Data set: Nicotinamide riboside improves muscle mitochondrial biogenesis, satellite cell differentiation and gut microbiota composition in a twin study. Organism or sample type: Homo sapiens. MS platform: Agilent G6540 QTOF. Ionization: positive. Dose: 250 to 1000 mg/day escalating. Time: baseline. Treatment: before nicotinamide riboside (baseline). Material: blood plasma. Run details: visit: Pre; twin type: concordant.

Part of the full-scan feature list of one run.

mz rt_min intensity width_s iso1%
198.186 0.45 4.0e4 2 14
551.425 0.45 3.4e4 2 52
209.154 0.45 2.2e4 2 19
714.371 0.45 2.1e4 2 44
368.316 0.45 1.8e4 2 -
742.402 0.45 1.8e4 2 43
191.143 0.45 1.7e4 2 -
173.133 0.45 1.2e4 2 -
254.212 0.45 1.2e4 2 -
214.181 0.45 1.1e4 4 -
242.176 0.45 1.1e4 2 -
224.165 0.45 1.0e4 2 -
285.218 0.45 9.9e3 2 -
728.385 0.45 8.8e3 2 -
424.283 0.45 8.7e3 2 -
211.170 0.45 8.3e3 4 -
193.158 0.45 8.2e3 3 -
256.228 0.45 7.6e3 2 21
399.252 0.45 7.4e3 2 -
401.341 0.45 6.7e3 2 -
694.331 0.45 6.2e3 2 -
175.148 0.45 5.9e3 2 -
163.148 0.45 5.6e3 2 -
530.311 0.45 4.5e3 2 -
267.209 0.45 4.2e3 3 -
639.192 0.45 3.7e3 2 58
444.380 0.45 3.7e3 2 -
170.154 0.45 3.5e3 2 -
754.404 0.45 3.4e3 2 -
896.298 0.45 3.3e3 2 -
446.241 0.45 3.3e3 2 -
210.183 0.45 3.2e3 3 -
630.329 0.45 3.1e3 2 -
480.255 0.45 3.0e3 3 -
303.232 0.45 2.7e3 5 -
568.298 0.46 2.6e6 2 27
585.273 0.46 1.3e6 2 36
640.320 0.46 1.4e5 2 30
584.264 0.46 9.2e4 4 -
299.140 0.46 8.3e4 2 20
816.425 0.46 7.4e4 2 39
392.193 0.46 7.0e4 2 21
622.309 0.46 4.6e4 3 34
177.055 0.46 4.2e4 2 10
223.097 0.46 3.3e4 2 14
577.483 0.46 3.1e4 2 34
575.467 0.46 2.8e4 2 39
312.160 0.46 2.0e4 2 -
581.241 0.46 1.7e4 2 49
595.309 0.46 1.5e4 2 -
281.248 0.46 1.4e4 2 -
436.219 0.46 1.3e4 2 -
595.495 0.46 1.3e4 3 37
279.232 0.46 1.3e4 3 25
583.255 0.46 1.2e4 2 -
149.023 0.46 1.1e4 3 -
464.214 0.46 1.0e4 2 -
579.497 0.46 9.4e3 2 -
573.254 0.46 9.1e3 2 -
524.273 0.46 8.6e3 2 -
557.456 0.46 8.3e3 2 42
336.324 0.46 8.1e3 3 24
593.479 0.46 7.6e3 3 -
386.218 0.46 7.1e3 2 -
352.321 0.46 6.8e3 2 -
450.234 0.46 6.3e3 2 -
354.337 0.46 6.1e3 2 -
888.447 0.46 6.0e3 2 -
551.270 0.46 5.7e3 2 -
99.044 0.46 5.1e3 3 -
1223.453 0.46 4.8e3 2 -
572.319 0.46 4.7e3 2 -
712.341 0.46 4.5e3 2 -
591.463 0.46 4.3e3 3 -
284.127 0.46 4.1e3 3 -
574.457 0.46 3.9e3 2 -
607.253 0.46 3.7e3 2 -
475.296 0.46 3.7e3 4 -
619.498 0.46 3.7e3 3 -
623.227 0.46 3.4e3 2 -
474.271 0.46 2.9e3 3 -
508.274 0.46 2.8e3 2 -
592.486 0.46 2.7e3 2 -
286.145 0.47 2.5e5 2 19
320.171 0.47 9.8e4 2 16
192.139 0.47 1.4e4 3 -
424.364 0.47 1.0e4 3 31
468.390 0.47 9.9e3 3 41
556.297 0.47 7.8e3 2 26
295.227 0.47 7.2e3 3 -
521.420 0.47 6.8e3 2 35
380.337 0.47 6.8e3 3 -
698.360 0.47 6.3e3 2 -
417.228 0.47 6.0e3 3 27
496.276 0.47 5.2e3 2 -
297.243 0.47 4.8e3 4 -
300.290 0.47 4.2e3 2 -
519.406 0.47 4.2e3 2 -
201.055 0.47 3.4e3 2 -
277.217 0.47 2.8e3 2 -
313.238 0.47 2.7e3 2 -
363.311 0.47 2.6e3 4 -
415.212 0.48 2.4e4 2 -
315.134 0.48 1.6e4 4 -
432.239 0.48 1.5e4 2 -
183.078 0.48 1.5e4 2 -
324.202 0.48 9.2e3 2 -
512.415 0.48 6.7e3 4 -
471.378 0.48 6.1e3 2 -
716.403 0.48 5.5e3 2 -
158.154 0.48 5.4e3 9 -
556.443 0.48 5.2e3 4 -
315.195 0.48 4.1e3 2 -
573.336 0.48 3.8e3 3 -
601.269 0.48 3.2e3 2 -
302.140 0.48 2.6e3 2 -
163.075 0.48 2.4e3 4 -
387.194 0.49 6.4e4 2 21
207.159 0.49 2.2e4 2 -
200.165 0.49 1.8e4 2 -
431.315 0.49 1.2e4 2 42
109.101 0.49 6.9e3 2 -
430.244 0.49 5.7e3 4 -
760.431 0.49 4.5e3 4 -
804.458 0.49 4.0e3 2 -
198.149 0.49 4.0e3 2 -
600.468 0.49 2.9e3 4 -
752.375 0.49 2.6e3 4 -
182.058 0.50 1.9e4 2 -
165.031 0.50 1.2e4 2 -
338.181 0.50 1.1e4 2 16
406.208 0.50 4.9e3 2 -
165.128 0.50 3.0e3 2 -
563.214 0.50 2.7e3 2 -
514.286 0.51 1.1e5 2 22
655.317 0.51 1.4e4 2 36
762.412 0.51 7.2e3 2 -
322.185 0.51 3.8e3 2 -
470.260 0.51 3.6e3 2 -
251.186 0.51 2.8e3 5 -
301.165 0.51 2.7e3 2 -
266.160 0.52 4.3e4 2 12
249.134 0.52 3.7e4 2 14
547.220 0.52 7.6e3 3 29
354.101 0.52 5.2e3 2 -
512.270 0.52 3.4e3 7 -
301.119 0.53 9.0e3 4 -
433.331 0.53 3.5e3 4 -
285.124 0.53 3.2e3 3 -
452.217 0.53 3.2e3 2 -
211.144 0.54 5.2e3 3 -
396.223 0.54 4.9e3 2 -
240.145 0.54 4.8e3 2 -
195.088 0.55 5.0e5 2 9
289.119 0.55 1.2e4 2 -
205.098 0.55 3.4e3 2 -
307.201 0.55 2.6e3 2 -
198.053 0.56 4.3e4 2 -
181.026 0.56 2.9e4 2 -
363.217 0.56 1.0e4 2 26
370.208 0.56 7.2e3 2 -
225.064 0.56 7.1e3 2 -
197.129 0.56 4.7e3 2 -
202.087 0.57 3.8e3 2 -
422.100 0.58 3.9e4 2 20
442.161 0.58 7.5e3 3 -
597.365 0.58 4.7e3 2 45
294.110 0.58 4.3e3 2 -
208.098 0.58 4.0e3 2 -
114.092 0.59 2.4e6 2 6
227.176 0.59 2.8e5 2 -
79.054 0.59 5.2e3 2 -
96.081 0.59 5.1e3 2 -
478.198 0.59 4.7e3 2 28
69.070 0.59 4.1e3 2 -
776.539 0.59 3.7e3 3 45
237.124 0.59 3.0e3 2 -
583.256 0.60 3.3e4 2 -
210.222 0.60 5.8e3 2 13
220.147 0.60 5.6e3 2 -
333.145 0.61 3.9e4 4 20
349.140 0.61 5.0e3 2 -
267.145 0.62 1.2e4 2 -
284.171 0.62 1.2e4 2 -
132.102 0.62 4.6e3 4 -
285.124 0.62 2.6e3 3 -
460.275 0.63 2.0e4 2 18
134.060 0.63 1.4e4 2 -
144.982 0.63 9.7e3 5 6
631.239 0.63 4.4e3 4 35
647.234 0.63 4.1e3 5 39
103.955 0.63 3.0e3 5 -
665.246 0.64 5.7e4 3 36
585.270 0.64 3.8e4 3 33
584.262 0.64 3.7e4 4 -
144.102 0.64 1.4e4 2 -
166.159 0.64 8.6e3 2 -
144.175 0.64 6.3e3 2 -
471.177 0.64 3.7e3 2 -
902.697 0.64 2.6e3 3 56
